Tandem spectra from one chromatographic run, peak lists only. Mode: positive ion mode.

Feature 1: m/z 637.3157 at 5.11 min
strong (>30%): 635.318 635.370 635.407 637.318
medium (5-30%): 189.102 227.127 307.188 341.158 433.250 634.360

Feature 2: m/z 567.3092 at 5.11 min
strong (>30%): 565.340 567.312
medium (5-30%): 125.094 379.192 379.216 397.221 535.335 564.289 564.355 565.293

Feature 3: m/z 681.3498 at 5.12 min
strong (>30%): 679.454 681.347
medium (5-30%): 184.076 493.237 678.326 678.404 679.332 679.391
weak (<5%): 283.176 644.363

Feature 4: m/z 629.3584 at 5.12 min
strong (>30%): 626.324 627.329
medium (5-30%): 165.127 227.130 245.137 293.210 369.227 427.240 469.247 611.349

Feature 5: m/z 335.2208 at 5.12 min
strong (>30%): 335.219
medium (5-30%): 97.106 141.103 212.032 217.165 230.121 299.205 320.165 322.106 333.210

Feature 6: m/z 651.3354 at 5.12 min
strong (>30%): 649.352 651.333
medium (5-30%): 151.109 163.111 189.112 425.242 539.253 631.375 637.327 648.368

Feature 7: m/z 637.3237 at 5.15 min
strong (>30%): 635.368 637.323
medium (5-30%): 139.071 227.128 435.198 449.215 451.214 634.353 634.380 635.306

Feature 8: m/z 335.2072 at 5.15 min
strong (>30%): 115.051 130.100 133.079 259.173 263.234 278.012 291.691 314.181 317.214 333.195

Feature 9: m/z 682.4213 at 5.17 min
strong (>30%): 184.075 211.096 679.283 679.337 679.458 680.319 680.367 680.465 682.424
medium (5-30%): 331.177

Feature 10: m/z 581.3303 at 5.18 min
strong (>30%): 578.341 579.342 581.330
medium (5-30%): 131.088 245.137 267.161 400.309 410.225 542.344 579.397

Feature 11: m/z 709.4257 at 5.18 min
strong (>30%): 709.435
medium (5-30%): 245.138 251.130 294.680 337.242 455.249 627.324 707.302 707.362 707.480

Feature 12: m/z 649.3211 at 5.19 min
strong (>30%): 649.327
medium (5-30%): 167.105 184.078 335.222 465.261 590.355 611.341 646.397 647.348 647.405

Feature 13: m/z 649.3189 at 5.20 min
strong (>30%): 649.319
medium (5-30%): 383.240 647.344 647.384
weak (<5%): 333.204 442.285 461.207 646.246 646.333 646.419

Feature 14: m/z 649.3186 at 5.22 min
strong (>30%): 649.321
medium (5-30%): 227.126 461.214 647.338 647.412
weak (<5%): 136.921 191.109 331.155 353.207 646.289

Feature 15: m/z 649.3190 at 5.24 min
strong (>30%): 649.320
medium (5-30%): 343.160 461.212 475.228 476.241 478.220 646.423 647.310 647.374 647.439

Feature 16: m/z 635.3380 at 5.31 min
strong (>30%): 635.341
medium (5-30%): 277.213 317.203 319.229 339.202 409.230 455.265 475.237 632.344 633.362

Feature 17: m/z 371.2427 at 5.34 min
strong (>30%): 371.245
medium (5-30%): 97.101 125.095 127.112 189.115 369.259
weak (<5%): 83.085 173.118 227.125 350.168

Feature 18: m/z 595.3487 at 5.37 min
strong (>30%): 593.332 595.345
medium (5-30%): 201.131 211.097 407.251 409.223 435.228 592.316 592.360 593.379

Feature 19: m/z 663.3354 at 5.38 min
strong (>30%): 663.335
weak (<5%): 109.064 184.074 249.113 475.258 537.262 643.351 660.391 661.318 661.431

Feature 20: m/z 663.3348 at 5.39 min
strong (>30%): 663.337
medium (5-30%): 249.113 661.404
weak (<5%): 227.129 437.213 453.261 475.234 502.298 580.367 660.381

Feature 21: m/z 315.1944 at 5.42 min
strong (>30%): 187.111 315.197
medium (5-30%): 83.088 223.061 226.126 263.081 269.194 279.230 295.224 313.183

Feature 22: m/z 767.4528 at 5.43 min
strong (>30%): 765.429 767.455
medium (5-30%): 189.110 227.127 511.346 763.429 763.492 764.424 764.467 765.505

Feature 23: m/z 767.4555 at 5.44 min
strong (>30%): 767.454
medium (5-30%): 225.111 227.123 228.128 353.239 511.337 763.467 764.377 765.406 765.434

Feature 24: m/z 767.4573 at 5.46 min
strong (>30%): 765.439 767.451
medium (5-30%): 171.104 184.072 227.128 579.350 763.418 764.407 764.429 765.353

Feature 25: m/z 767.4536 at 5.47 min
strong (>30%): 765.437 767.450
medium (5-30%): 409.184 521.343 555.339 577.340 579.353 747.423 764.424 765.509

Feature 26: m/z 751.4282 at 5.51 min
strong (>30%): 749.403 751.424
medium (5-30%): 83.092 121.105 227.124 274.140 415.226 563.334 748.386 749.462

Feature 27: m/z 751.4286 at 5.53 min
strong (>30%): 749.415 751.427
medium (5-30%): 225.105 371.248 402.212 437.201 697.427 747.391 747.446 749.370

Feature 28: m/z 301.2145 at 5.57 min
strong (>30%): 95.089 121.105 125.097 131.091 133.104 150.056 200.151 219.174 250.226 255.211

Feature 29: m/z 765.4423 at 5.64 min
strong (>30%): 765.442
medium (5-30%): 227.129 293.211 569.319 577.359 578.339 744.441 761.398 762.409 763.418

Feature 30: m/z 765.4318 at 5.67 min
strong (>30%): 763.446 765.438
medium (5-30%): 227.126 577.327 578.339 605.321 762.391 762.467 763.374 763.505
